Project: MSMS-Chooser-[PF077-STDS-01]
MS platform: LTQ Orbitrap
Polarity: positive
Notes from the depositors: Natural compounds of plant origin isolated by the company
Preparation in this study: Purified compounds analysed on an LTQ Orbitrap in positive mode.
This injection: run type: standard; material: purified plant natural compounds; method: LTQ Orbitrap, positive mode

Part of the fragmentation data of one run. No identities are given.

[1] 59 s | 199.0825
-----
57.071 (281)
65.006 (134)
79.022 (105)
121.068 (999)
-----

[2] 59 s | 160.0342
-----
79.022 (739)
80.021 (210)
80.025 (633)
81.018 (999)
82.021 (622)
-----

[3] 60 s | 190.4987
-----
61.011 (162)
62.019 (145)
79.022 (999)
113.107 (47)
162.951 (49)
179.954 (304)
180.953 (43)
-----

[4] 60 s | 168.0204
-----
61.011 (192)
62.019 (79)
62.991 (576)
64.986 (47)
78.014 (999)
79.022 (371)
80.010 (85)
108.017 (251)
114.986 (58)
123.992 (206)
134.920 (46)
134.956 (258)
138.018 (220)
144.988 (276)
145.986 (69)
150.951 (407)
152.967 (248)
-----

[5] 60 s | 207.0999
-----
61.011 (184)
62.019 (48)
62.991 (339)
73.065 (130)
78.014 (999)
79.022 (413)
80.010 (47)
123.992 (74)
125.989 (63)
134.956 (98)
144.988 (439)
145.985 (74)
150.951 (200)
152.967 (98)
153.993 (44)
155.991 (66)
168.962 (177)
178.946 (301)
196.957 (479)
197.958 (43)
207.099 (512)
-----

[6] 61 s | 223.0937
-----
52.073 (54)
54.068 (45)
55.935 (58)
61.011 (159)
62.019 (999)
71.930 (157)
79.022 (186)
84.960 (87)
90.948 (106)
105.917 (73)
108.960 (55)
133.949 (72)
134.956 (78)
149.024 (127)
150.951 (85)
151.959 (119)
154.948 (78)
161.003 (90)
161.944 (77)
172.958 (62)
178.947 (86)
179.955 (108)
196.958 (80)
223.094 (502)
-----

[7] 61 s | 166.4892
-----
61.012 (199)
62.019 (256)
62.991 (455)
78.014 (999)
79.022 (696)
81.018 (70)
84.960 (47)
107.086 (57)
114.986 (69)
115.985 (55)
116.006 (64)
122.994 (66)
123.992 (244)
124.991 (301)
132.961 (97)
134.920 (59)
134.956 (60)
143.990 (135)
144.988 (112)
145.986 (143)
148.956 (200)
150.952 (182)
150.971 (116)
152.931 (44)
152.951 (52)
152.967 (66)
153.960 (179)
154.993 (80)
-----

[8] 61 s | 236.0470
-----
54.045 (47)
56.966 (86)
64.025 (57)
72.876 (51)
79.022 (999)
82.945 (62)
92.010 (61)
116.005 (238)
135.080 (190)
152.989 (101)
158.154 (111)
167.038 (58)
206.044 (104)
211.065 (66)
212.994 (84)
-----

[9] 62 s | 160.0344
-----
65.994 (45)
79.022 (741)
80.021 (226)
80.025 (655)
81.017 (999)
82.021 (674)
-----

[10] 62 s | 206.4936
-----
61.011 (112)
62.991 (345)
73.066 (61)
78.014 (999)
79.022 (659)
123.992 (119)
128.107 (152)
134.920 (43)
134.956 (139)
144.988 (553)
150.951 (191)
152.967 (95)
153.993 (59)
155.991 (91)
168.962 (124)
178.946 (294)
196.957 (495)
-----

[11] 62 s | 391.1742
-----
64.937 (40)
65.008 (52)
114.082 (48)
149.023 (290)
190.947 (50)
192.911 (97)
210.921 (66)
252.915 (175)
270.926 (91)
312.917 (63)
345.373 (58)
368.904 (92)
371.383 (62)
391.173 (999)
-----

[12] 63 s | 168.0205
-----
61.011 (209)
62.019 (82)
62.991 (599)
64.986 (42)
78.014 (999)
79.022 (369)
80.010 (83)
108.016 (254)
123.991 (158)
134.920 (43)
134.956 (252)
138.018 (216)
144.988 (264)
145.986 (91)
150.951 (408)
152.967 (273)
-----

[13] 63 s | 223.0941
-----
55.935 (92)
61.011 (164)
62.019 (999)
71.930 (87)
84.960 (56)
90.948 (126)
150.951 (130)
151.959 (100)
152.952 (84)
152.966 (104)
154.947 (101)
155.975 (89)
172.958 (58)
179.954 (142)
200.971 (96)
223.094 (410)
-----

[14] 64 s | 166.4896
-----
61.011 (212)
62.019 (372)
62.991 (473)
64.015 (75)
78.014 (999)
79.022 (810)
81.017 (126)
107.086 (135)
109.065 (120)
114.986 (82)
115.984 (47)
116.005 (62)
122.994 (84)
123.991 (291)
124.991 (473)
132.961 (87)
133.997 (121)
134.919 (84)
143.990 (192)
144.987 (87)
145.986 (132)
148.956 (206)
150.951 (213)
150.971 (144)
152.951 (83)
152.966 (49)
153.959 (219)
154.993 (111)
-----

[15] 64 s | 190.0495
-----
56.965 (56)
61.011 (195)
62.019 (200)
79.022 (999)
89.115 (54)
110.030 (53)
131.027 (397)
134.979 (50)
140.032 (101)
151.043 (334)
160.048 (716)
179.954 (395)
-----

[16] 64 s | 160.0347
-----
65.994 (40)
79.022 (776)
80.021 (243)
80.025 (695)
81.017 (999)
82.021 (697)
-----

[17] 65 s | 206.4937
-----
61.011 (98)
62.991 (264)
73.065 (87)
78.014 (999)
79.022 (588)
123.991 (82)
128.107 (147)
134.002 (43)
134.956 (140)
144.988 (654)
150.951 (225)
152.966 (60)
153.993 (107)
155.991 (66)
168.961 (154)
178.946 (332)
196.956 (484)
-----

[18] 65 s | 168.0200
-----
61.011 (200)
62.019 (81)
62.991 (547)
64.986 (45)
78.014 (999)
79.022 (364)
80.010 (69)
108.016 (269)
114.986 (58)
123.991 (174)
134.920 (43)
134.956 (237)
138.018 (249)
144.988 (271)
145.986 (91)
150.951 (406)
152.967 (254)
-----

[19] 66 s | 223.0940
-----
55.935 (78)
61.011 (172)
62.019 (999)
71.930 (142)
79.022 (144)
90.948 (103)
92.013 (63)
105.917 (68)
118.925 (74)
118.951 (63)
134.919 (74)
134.956 (81)
150.951 (91)
151.959 (150)
154.946 (123)
155.974 (77)
168.964 (61)
178.946 (65)
180.984 (88)
196.957 (133)
200.973 (92)
207.097 (69)
223.094 (287)
-----

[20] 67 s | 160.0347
-----
79.022 (744)
80.021 (205)
80.025 (653)
81.018 (999)
82.021 (635)
116.005 (43)
118.002 (47)
-----

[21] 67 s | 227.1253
-----
61.011 (99)
72.056 (49)
73.065 (75)
79.021 (159)
119.151 (58)
150.950 (120)
158.953 (60)
167.002 (63)
168.961 (63)
218.750 (60)
227.125 (999)
-----

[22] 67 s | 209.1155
-----
56.033 (44)
67.992 (59)
70.065 (49)
79.021 (160)
92.005 (55)
105.033 (77)
134.919 (233)
149.942 (73)
152.930 (169)
167.953 (173)
185.964 (617)
209.114 (999)
-----

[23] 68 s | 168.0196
-----
61.011 (217)
62.019 (88)
62.991 (586)
78.014 (999)
79.022 (381)
80.010 (84)
108.017 (280)
114.986 (52)
123.992 (177)
134.920 (58)
134.956 (249)
138.018 (255)
144.988 (312)
145.986 (73)
150.951 (409)
152.967 (245)
-----

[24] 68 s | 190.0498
-----
56.965 (58)
61.011 (116)
62.019 (138)
79.022 (999)
116.005 (40)
131.001 (58)
131.027 (388)
134.979 (52)
140.032 (126)
142.037 (55)
150.951 (50)
151.043 (373)
152.988 (74)
160.018 (150)
160.048 (827)
169.053 (59)
179.954 (240)
-----

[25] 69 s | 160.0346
-----
79.022 (763)
80.021 (217)
80.025 (647)
81.017 (999)
82.021 (673)
116.005 (57)
118.002 (47)
-----

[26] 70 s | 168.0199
-----
61.011 (208)
62.019 (92)
62.991 (578)
64.986 (47)
78.014 (999)
79.022 (404)
80.010 (80)
90.948 (43)
108.016 (266)
114.986 (70)
123.991 (170)
134.920 (62)
134.956 (244)
138.018 (253)
144.988 (271)
145.986 (84)
150.951 (403)
152.967 (238)
-----

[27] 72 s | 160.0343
-----
65.994 (50)
79.022 (784)
80.021 (220)
80.025 (649)
81.017 (999)
82.021 (682)
116.005 (62)
118.001 (48)
-----

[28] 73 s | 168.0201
-----
61.011 (180)
62.019 (84)
62.991 (551)
64.986 (41)
78.014 (999)
79.022 (391)
80.010 (89)
108.017 (266)
123.991 (188)
134.920 (42)
134.956 (213)
138.018 (280)
144.988 (253)
145.986 (83)
150.951 (377)
152.931 (43)
152.967 (223)
-----

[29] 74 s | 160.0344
-----
79.022 (760)
80.021 (223)
80.025 (669)
81.017 (999)
82.021 (680)
116.005 (88)
118.001 (60)
-----

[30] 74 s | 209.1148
-----
55.002 (65)
66.969 (56)
79.021 (244)
105.033 (113)
134.919 (301)
152.930 (239)
167.954 (331)
185.027 (69)
185.964 (999)
199.227 (68)
209.115 (492)
-----

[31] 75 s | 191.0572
-----
56.966 (57)
59.050 (41)
61.011 (76)
62.019 (148)
79.022 (999)
93.070 (44)
105.012 (90)
112.991 (88)
114.017 (308)
131.002 (228)
134.979 (40)
149.012 (185)
152.990 (55)
179.954 (114)
-----

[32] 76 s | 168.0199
-----
61.011 (206)
62.019 (85)
62.991 (564)
64.986 (42)
78.014 (999)
79.022 (379)
80.010 (78)
108.016 (297)
114.986 (55)
123.991 (168)
134.920 (56)
134.956 (264)
138.018 (264)
144.988 (292)
145.986 (80)
150.951 (413)
152.931 (47)
152.967 (255)
-----

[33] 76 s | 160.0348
-----
65.994 (40)
79.022 (795)
80.021 (229)
80.025 (654)
81.017 (999)
82.021 (667)
116.005 (140)
118.001 (68)
-----

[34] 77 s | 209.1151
-----
79.022 (185)
105.034 (157)
123.044 (105)
127.094 (68)
134.920 (212)
152.930 (215)
155.954 (105)
164.030 (66)
167.953 (309)
185.964 (999)
209.115 (922)
-----

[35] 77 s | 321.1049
-----
84.960 (714)
102.971 (84)
162.973 (360)
164.969 (136)
180.984 (999)
182.979 (587)
198.994 (197)
200.991 (93)
240.987 (166)
242.982 (440)
243.090 (155)
261.100 (192)
321.103 (79)
-----

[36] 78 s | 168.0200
-----
61.011 (191)
62.019 (89)
62.991 (546)
78.014 (999)
79.022 (385)
80.010 (71)
108.017 (305)
114.986 (67)
123.991 (145)
134.920 (60)
134.956 (246)
138.018 (275)
144.988 (265)
145.986 (68)
150.951 (390)
152.930 (45)
152.967 (241)
-----

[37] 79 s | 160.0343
-----
79.022 (757)
80.021 (222)
80.025 (643)
81.017 (999)
82.021 (671)
116.005 (144)
117.003 (43)
118.001 (80)
-----

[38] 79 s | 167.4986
-----
61.011 (176)
62.019 (75)
62.991 (503)
78.014 (999)
79.022 (351)
108.016 (189)
114.986 (60)
123.991 (157)
134.919 (42)
134.956 (229)
138.018 (153)
144.988 (315)
150.951 (411)
152.966 (241)
-----

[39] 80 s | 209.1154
-----
62.019 (57)
79.022 (167)
79.055 (44)
105.034 (124)
123.044 (115)
134.920 (250)
152.931 (155)
155.954 (66)
167.954 (171)
185.964 (999)
209.115 (273)
-----

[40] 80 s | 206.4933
-----
61.011 (123)
62.990 (361)
73.065 (96)
76.019 (51)
78.014 (999)
79.022 (861)
84.960 (90)
123.991 (122)
128.107 (319)
132.079 (64)
134.956 (81)
140.147 (57)
144.988 (529)
150.951 (143)
153.993 (77)
155.991 (135)
168.961 (135)
178.946 (296)
183.969 (115)
195.069 (59)
196.955 (468)
201.938 (65)
-----

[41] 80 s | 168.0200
-----
61.011 (193)
62.019 (84)
62.991 (541)
78.014 (999)
79.022 (379)
80.010 (54)
108.016 (314)
114.986 (64)
123.991 (132)
134.920 (58)
134.956 (225)
138.018 (293)
144.988 (256)
145.986 (79)
150.951 (384)
152.966 (236)
-----

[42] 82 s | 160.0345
-----
79.022 (722)
80.021 (212)
80.025 (612)
81.017 (999)
82.021 (657)
116.005 (202)
118.001 (80)
125.010 (48)
-----

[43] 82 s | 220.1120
-----
61.011 (103)
72.937 (42)
79.022 (141)
90.948 (55)
121.101 (39)
134.956 (642)
150.951 (874)
152.967 (523)
159.006 (89)
160.009 (61)
161.002 (66)
167.107 (45)
168.962 (505)
178.946 (412)
185.117 (114)
192.962 (198)
193.970 (47)
196.956 (802)
220.112 (999)
-----

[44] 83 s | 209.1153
-----
61.011 (52)
79.022 (182)
90.948 (58)
105.034 (145)
123.044 (75)
134.920 (256)
152.930 (89)
155.954 (55)
167.954 (253)
185.964 (999)
209.114 (486)
-----

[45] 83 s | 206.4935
-----
53.917 (47)
61.011 (123)
62.019 (103)
62.991 (291)
73.065 (164)
78.014 (999)
79.022 (720)
92.871 (60)
97.026 (62)
128.107 (313)
129.095 (69)
134.956 (156)
144.988 (588)
150.951 (198)
152.967 (139)
155.991 (93)
168.961 (130)
178.945 (417)
183.969 (84)
196.957 (522)
-----

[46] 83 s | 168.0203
-----
61.011 (198)
62.019 (107)
62.991 (584)
64.986 (41)
72.937 (47)
78.014 (999)
79.022 (420)
80.010 (93)
108.016 (325)
114.986 (71)
123.991 (192)
124.990 (46)
134.919 (53)
134.956 (243)
138.018 (315)
144.988 (293)
145.985 (53)
150.951 (427)
152.930 (48)
152.966 (251)
-----

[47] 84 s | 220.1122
-----
61.011 (72)
72.937 (26)
79.022 (84)
90.948 (31)
116.005 (28)
134.956 (391)
150.951 (569)
152.966 (393)
159.007 (48)
160.009 (23)
161.002 (40)
168.962 (322)
178.946 (199)
185.117 (29)
192.962 (129)
193.968 (25)
196.956 (417)
220.112 (999)
-----

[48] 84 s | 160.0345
-----
63.998 (44)
79.022 (763)
80.021 (211)
80.025 (676)
81.017 (999)
82.021 (631)
116.005 (240)
117.003 (49)
118.001 (82)
125.010 (49)
-----

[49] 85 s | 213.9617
-----
52.931 (54)
57.071 (83)
61.011 (106)
62.019 (82)
79.022 (189)
81.036 (73)
84.960 (82)
90.948 (121)
95.049 (510)
105.045 (182)
105.917 (104)
116.005 (85)
118.925 (86)
136.022 (195)
136.935 (103)
141.001 (999)
151.959 (164)
153.959 (102)
158.027 (589)
167.868 (77)
174.887 (70)
195.949 (76)
213.960 (90)
-----

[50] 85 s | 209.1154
-----
62.019 (30)
79.022 (64)
90.948 (39)
105.034 (74)
123.043 (39)
134.919 (83)
152.930 (105)
167.953 (195)
185.964 (540)
209.114 (999)
-----

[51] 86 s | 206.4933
-----
61.011 (111)
62.991 (245)
73.065 (140)
78.014 (999)
79.022 (697)
105.033 (61)
114.987 (73)
128.107 (362)
134.956 (173)
144.988 (563)
150.951 (123)
152.967 (64)
155.991 (139)
178.946 (251)
182.981 (74)
183.968 (116)
196.957 (395)
-----
